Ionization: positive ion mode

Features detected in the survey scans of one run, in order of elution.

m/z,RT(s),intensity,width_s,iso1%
523.678,141,4.3e3,3,-
523.880,141,4.2e3,2,-
523.475,141,3.8e3,3,-
567.291,142,2.2e4,2,-
574.481,142,2.1e4,2,-
574.681,142,1.8e4,2,-
717.846,142,1.6e4,2,49
574.279,142,1.4e4,2,-
590.059,142,1.3e4,2,87
717.596,142,1.0e4,2,120
574.881,142,9.9e3,2,-
472.457,142,8.1e3,3,-
575.080,142,5.2e3,2,-
681.851,142,5.2e3,2,110
727.332,142,4.9e3,3,-
943.802,142,4.5e3,1,153
582.065,142,4.4e3,2,-
563.292,142,4.4e3,3,-
456.724,142,4.1e3,2,-
599.799,142,4.1e3,3,-
713.851,142,4.0e3,3,68
714.101,142,3.9e3,2,-
487.266,142,3.7e3,1,-
571.484,142,3.6e3,2,-
727.081,142,3.4e3,2,133
682.101,142,5.6e3,2,-
571.286,142,4.6e3,2,-
338.491,142,4.2e3,2,74
456.478,142,4.1e3,2,-
582.271,142,3.8e3,2,-
529.024,142,3.8e3,4,86
370.666,142,3.8e3,2,-
543.320,142,3.6e3,2,40
581.872,142,3.4e3,2,-
410.226,142,1.4e4,2,44
475.237,142,7.3e3,2,-
475.485,142,6.4e3,2,-
221.169,142,3.7e3,2,-
577.261,143,7.3e3,2,-
341.856,143,5.1e3,3,-
441.330,143,4.8e3,2,-
380.587,143,4.3e3,2,-
273.095,143,3.5e3,2,-
512.281,143,5.5e3,2,65
126.990,143,4.8e3,8,-
682.040,143,6.9e3,2,35
682.705,143,4.5e3,2,-
401.476,143,3.4e3,2,-
534.288,143,1.4e4,2,87
401.221,143,6.6e3,2,-
448.247,144,6.9e3,2,56
573.306,144,6.4e3,2,66
258.182,144,4.0e3,1,-
255.945,144,1.1e4,5,-
414.229,144,8.5e3,2,61
692.374,144,7.6e3,2,-
692.049,144,7.4e3,2,-
459.244,144,6.7e3,2,48
456.234,144,6.0e3,1,-
419.893,144,5.2e3,3,64
304.492,144,4.9e3,2,50
521.279,144,4.5e3,3,-
276.177,144,3.4e3,2,-
472.924,144,1.2e4,2,82
590.305,144,7.2e3,1,-
346.221,144,6.5e3,3,-
521.287,144,5.5e3,3,60
692.709,144,4.3e3,2,-
488.727,144,4.2e3,2,-
542.798,144,4.1e3,2,-
329.690,145,6.6e3,2,57
257.975,145,5.2e3,14,-
341.658,145,1.6e4,2,-
437.569,145,1.1e4,2,75
341.909,145,1.0e4,2,-
443.561,145,9.6e3,2,-
261.143,145,7.7e3,2,-
441.198,145,6.8e3,2,53
317.218,145,6.7e3,3,-
655.849,145,6.5e3,2,78
450.551,145,5.3e3,2,-
368.229,145,5.2e3,2,-
269.160,145,4.5e3,2,-
442.777,145,4.1e3,1,-
430.300,145,4.1e3,2,-
596.821,145,3.9e3,2,-
357.211,145,3.4e3,3,-
332.172,145,1.7e4,2,24
663.334,145,1.7e4,2,69
455.206,145,1.5e4,2,74
685.821,145,1.4e4,2,-
332.422,145,1.1e4,2,-
339.163,145,1.0e4,2,-
362.193,145,8.2e3,1,-
549.059,145,7.4e3,3,-
901.109,145,5.7e3,2,126
327.917,145,4.5e3,2,-
449.882,145,4.2e3,2,-
467.856,145,3.9e3,2,-
432.212,145,3.6e3,2,61
682.807,145,3.4e3,2,-
549.460,145,3.3e3,1,-
676.835,146,1.7e4,2,-
685.572,146,8.4e3,2,117
548.658,146,8.0e3,1,-
549.068,146,7.8e3,3,-
476.719,146,6.6e3,2,63
558.286,146,5.8e3,3,-
601.318,146,5.7e3,1,48
558.040,146,5.4e3,3,69
622.318,146,5.0e3,3,44
549.753,146,1.4e4,2,63
366.838,146,1.0e4,2,66
379.485,146,6.9e3,2,58
288.169,146,6.3e3,2,-
475.915,146,5.5e3,2,-
572.291,146,4.8e3,2,88
375.223,146,4.7e3,3,-
549.268,146,4.3e3,2,-
667.081,146,3.7e3,1,-
464.569,146,3.5e3,2,-
283.175,146,2.1e4,2,-
126.991,146,4.4e3,3,-
321.133,146,3.9e3,3,-
300.198,146,3.6e3,3,-
527.784,146,3.3e3,2,-
429.253,146,3.3e3,3,-
362.636,147,2.2e4,2,37
627.326,147,8.3e3,2,63
381.609,147,8.1e3,1,26
498.270,147,6.2e3,2,-
513.266,147,6.2e3,2,-
466.774,147,5.6e3,2,54
662.334,147,4.5e3,2,-
412.561,147,4.1e3,2,65
354.649,147,3.9e3,2,-
431.199,147,3.9e3,3,-
663.684,147,3.5e3,2,127
220.132,147,7.5e3,2,-
498.020,147,6.6e3,2,-
155.152,147,6.4e3,2,-
526.932,147,4.0e3,2,74
255.942,147,1.1e4,4,-
403.889,147,8.8e3,2,72
359.227,147,4.7e3,2,-
605.822,147,3.5e3,2,55
548.948,148,9.0e3,2,94
398.235,148,4.2e3,2,-
434.874,148,1.3e4,2,80
651.806,148,9.4e3,2,63
447.527,148,7.3e3,2,-
447.855,148,5.4e3,2,-
335.895,148,3.7e3,2,-
272.936,148,6.4e3,2,-
218.974,148,4.5e3,8,-
596.313,148,3.8e3,3,80
406.682,148,3.5e3,2,-
353.654,149,1.2e4,2,34
691.371,149,1.1e4,2,70
353.907,149,9.4e3,2,-
473.898,149,7.3e3,2,76
706.298,149,6.6e3,3,81
483.852,149,6.2e3,2,66
301.120,149,6.0e3,3,-
443.689,149,5.3e3,1,48
617.326,149,4.6e3,2,-
451.265,149,3.9e3,2,-
304.160,149,3.8e3,3,-
461.247,149,2.0e4,2,81
662.662,149,7.8e3,3,93
488.286,149,6.6e3,2,29
425.235,149,6.6e3,2,-
465.879,149,5.4e3,2,-
479.202,149,4.5e3,2,-
630.564,149,3.7e3,2,-
646.838,149,3.4e3,2,93
698.311,149,3.3e3,3,79
490.208,149,6.7e3,2,66
715.836,149,6.1e3,2,77
424.898,149,5.0e3,3,-
361.128,149,4.2e3,2,-
367.909,149,3.6e3,2,-
570.541,149,3.3e3,2,-
752.332,149,5.4e3,3,69
126.997,149,5.1e3,3,-
683.297,149,4.7e3,2,-
384.773,149,4.3e3,2,-
274.965,149,3.4e3,6,-
546.301,149,3.4e3,3,-
380.225,149,3.3e3,3,-
779.857,150,2.0e4,3,74
128.019,150,1.5e4,108,-
771.871,150,1.4e4,3,86
514.917,150,1.1e4,2,99
507.591,150,8.6e3,3,82
399.920,150,7.9e3,3,36
798.828,150,4.9e3,2,67
527.564,150,4.5e3,2,94
505.259,150,3.9e3,3,-
851.461,150,3.6e3,2,-
